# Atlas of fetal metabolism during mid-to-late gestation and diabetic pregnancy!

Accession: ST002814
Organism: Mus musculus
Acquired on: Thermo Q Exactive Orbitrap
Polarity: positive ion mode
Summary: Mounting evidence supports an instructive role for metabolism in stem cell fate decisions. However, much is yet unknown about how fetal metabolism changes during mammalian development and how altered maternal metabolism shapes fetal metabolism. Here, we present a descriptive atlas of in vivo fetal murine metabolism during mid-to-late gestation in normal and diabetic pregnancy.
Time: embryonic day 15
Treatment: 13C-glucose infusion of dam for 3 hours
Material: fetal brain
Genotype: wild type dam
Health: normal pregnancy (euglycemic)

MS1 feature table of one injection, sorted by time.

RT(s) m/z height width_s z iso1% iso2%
325 422.1033 3.8e4 16 - - -
325 238.0735 3.8e4 22 - - -
325 466.1178 3.4e4 16 - - -
325 197.0527 3.4e4 19 - - -
325 456.1016 2.4e4 37 - - -
325 164.0734 2.4e4 28 - - -
325 429.2436 2.4e4 25 - - -
325 245.0890 2.1e4 28 - - -
325 230.1128 1.8e4 34 - - -
325 226.1066 1.6e4 22 - - -
328 212.1048 1.2e5 72 - - -
328 356.2164 1.1e5 25 1 18 -
328 212.1113 9.9e4 31 - - -
328 127.0500 7.4e4 22 - - -
328 304.1490 7.4e4 25 - - -
328 212.0146 7.1e4 53 - - -
328 312.1640 4.8e4 16 - - -
328 292.1489 4.4e4 19 - - -
328 177.0863 4.1e4 22 - - -
328 244.0787 3.8e4 41 - - -
328 182.1017 3.1e4 28 - - -
328 408.1068 2.6e4 16 - - -
328 435.2065 2.1e4 22 - - -
328 172.0363 1.9e4 12 - - -
331 118.0826 1.2e5 34 - - -
331 212.1287 1.2e5 40 - - -
331 378.1313 8.0e4 25 - - -
331 130.0653 5.5e4 12 - - -
331 212.0735 5.1e4 50 - - -
331 130.0755 5.1e4 12 - - -
331 436.1905 4.3e4 16 - - -
331 334.1746 4.3e4 16 - - -
331 212.0533 3.5e4 40 - - -
331 155.0098 3.5e4 22 - - -
331 196.0961 3.4e4 25 - - -
331 288.2017 2.8e4 44 - - -
331 398.1648 2.6e4 16 - - -
331 500.2944 2.3e4 22 - - -
331 196.0629 2.0e4 12 - - -
331 188.0910 1.7e4 31 - - -
331 104.0593 1.7e4 37 - - -
331 171.1373 1.7e4 28 - - -
331 434.1042 1.5e4 12 - - -
331 482.1528 1.5e4 15 - - -
331 477.1604 1.4e4 15 - - -
331 260.1959 1.3e4 19 - - -
331 204.0910 1.1e4 12 - - -
334 118.1002 1.8e5 22 - - -
334 194.1016 1.3e5 28 - - -
334 319.1123 1.3e5 25 1 12 -
334 131.0830 9.9e4 12 - - -
334 244.1101 9.7e4 25 1 19 -
334 130.0924 7.9e4 19 - - -
334 351.1746 7.0e4 19 - - -
334 245.0758 6.7e4 25 - - -
334 212.1790 5.4e4 19 - - -
334 130.0954 5.4e4 22 - - -
334 130.1055 5.2e4 25 - - -
334 216.1222 4.5e4 44 - - -
334 130.0977 4.5e4 19 - - -
334 119.0920 2.5e4 22 - - -
334 186.0754 2.3e4 28 - - -
334 112.0756 2.0e4 19 - - -
334 400.1130 2.0e4 12 - - -
334 457.1879 1.9e4 19 - - -
334 162.0496 1.8e4 16 - - -
334 282.0475 1.8e4 12 - - -
334 150.1201 1.6e4 28 - - -
334 357.2003 1.5e4 16 - - -
334 81.0451 1.5e4 31 - - -
337 118.1210 1.3e5 9 - - -
337 212.0610 1.3e5 50 - - -
337 368.2164 1.2e5 22 1 21 -
337 118.0530 1.1e5 22 - - -
337 300.1905 9.8e4 22 - - -
337 448.1908 9.8e4 15 1 27 -
337 266.0736 9.3e4 35 - - -
337 281.1345 9.1e4 19 - - -
337 259.1641 7.7e4 22 - - -
337 364.1696 4.8e4 13 - - -
337 200.1209 3.1e4 19 - - -
337 323.1620 2.7e4 22 - - -
337 380.1897 2.7e4 53 - - -
337 352.1696 2.6e4 13 - - -
337 233.1485 2.4e4 22 - - -
337 353.1902 1.9e4 28 - - -
337 135.0662 1.7e4 34 - - -
341 130.1037 1.0e5 16 - - -
341 130.0797 8.2e4 22 - - -
341 244.1281 5.8e4 28 - - -
341 130.0783 4.5e4 19 - - -
341 478.1444 4.3e4 25 - - -
341 174.0496 3.9e4 19 - - -
341 235.0917 3.3e4 19 - - -
341 442.2528 2.5e4 13 - - -
341 283.0314 2.1e4 22 - - -
341 208.0628 1.9e4 16 - - -
341 410.2241 1.9e4 12 - - -
341 512.2945 1.4e4 16 - - -
344 166.0717 2.0e5 28 - - -
344 130.1246 1.6e5 25 - - -
344 786.1603 5.0e4 22 - - -
344 381.1785 4.5e4 19 - - -
344 171.0890 3.8e4 22 - - -
344 170.0675 3.1e4 25 - - -
347 262.1384 7.5e4 13 - - -
347 267.1187 6.4e4 22 - - -
347 152.0675 6.2e4 28 - - -
347 359.1544 6.0e4 16 - - -
347 257.0732 5.1e4 25 - - -
347 215.1383 3.5e4 72 - - -
347 337.1590 3.3e4 31 - - -
347 434.1746 2.6e4 13 - - -
347 350.1538 2.5e4 19 - - -
347 224.0578 2.4e4 25 - - -
347 261.1198 2.0e4 38 - - -
350 116.0775 1.9e5 31 - - -
350 121.0870 9.1e4 13 - - -
350 90.0552 5.5e4 25 - - -
350 445.1627 4.0e4 53 - - -
350 170.1158 3.0e4 34 - - -
353 160.0962 1.5e5 41 - - -
353 272.0786 1.5e5 25 - - -
353 160.0339 7.8e4 31 - - -
353 155.0421 5.5e4 22 - - -
353 134.0638 4.7e4 31 - - -
353 119.0941 3.5e4 28 - - -
353 227.1380 3.4e4 25 - - -
353 140.0587 3.0e4 19 - - -
356 354.2007 1.5e5 34 1 21 -
356 254.1226 1.2e5 28 - - -
356 286.1749 1.1e5 34 - - -
356 309.1462 9.8e4 31 - - -
356 498.2784 7.2e4 25 - - -
356 387.1410 7.0e4 19 - - -
356 154.0260 6.6e4 31 - - -
356 316.1140 6.4e4 25 - - -
356 253.1149 6.1e4 22 - - -
356 330.1674 6.0e4 56 - - -
356 352.1065 5.1e4 16 - - -
356 195.0872 5.1e4 146 - - -
356 235.1465 4.9e4 25 - - -
356 117.0560 4.9e4 22 - - -
356 211.1045 4.4e4 19 - - -
356 156.1014 2.7e4 19 - - -
356 409.1229 2.6e4 16 - - -
356 428.2366 2.5e4 28 - - -
359 350.1000 2.0e5 19 - - -
359 198.0883 2.0e5 19 - - -
359 117.0698 1.4e5 22 - - -
359 234.1429 1.4e5 22 - - -
359 219.1330 1.2e5 31 - - -
359 372.0818 8.2e4 16 - - -
359 147.0435 6.7e4 22 - - -
359 226.0441 6.6e4 22 - - -
359 204.0624 5.5e4 22 - - -
359 119.0489 5.3e4 25 - - -
359 152.0703 3.8e4 19 - - -
359 279.0997 3.6e4 31 - - -
359 73.0756 2.8e4 22 - - -
359 190.0493 2.8e4 72 - - -
359 245.1231 2.4e4 19 - - -
362 157.0967 8.7e4 50 - - -
362 371.1111 7.4e4 25 - - -
362 297.1432 7.0e4 19 - - -
362 284.0975 3.9e4 37 - - -
362 393.1672 3.7e4 37 - - -
362 123.0440 3.7e4 16 - - -
362 180.0682 3.1e4 19 - - -
362 182.1459 2.9e4 12 - - -
366 158.0919 2.0e5 25 - - -
366 188.0344 1.2e5 19 - - -
366 329.1525 8.4e4 40 - - -
366 174.1482 5.9e4 22 - - -
366 117.0656 5.0e4 22 - - -
366 116.0438 4.0e4 25 - - -
369 160.1249 1.8e5 19 - - -
369 112.0869 6.7e4 152 - - -
369 116.0970 6.2e4 25 - - -
369 123.0402 5.4e4 137 - - -
369 100.0758 2.5e4 56 - - -
372 160.1392 1.6e5 19 - - -
372 162.0810 1.6e5 19 - - -
372 160.1191 7.8e4 19 - - -
372 160.1848 7.0e4 22 - - -
372 369.2114 6.0e4 28 - - -
372 364.1157 5.0e4 25 - - -
372 189.1128 3.8e4 37 - - -
372 233.1486 3.1e4 37 - - -
372 225.0861 2.9e4 25 - - -
372 97.9915 2.4e4 72 - - -
375 162.1001 1.7e5 19 - - -
375 213.0629 1.2e5 19 - - -
375 247.1280 9.5e4 28 - - -
375 175.0572 5.7e4 12 - - -
375 175.0461 4.8e4 22 - - -
375 117.1085 4.8e4 25 - - -
375 154.0438 4.3e4 169 - - -
375 246.1439 3.4e4 15 - - -
375 146.0709 3.1e4 25 - - -
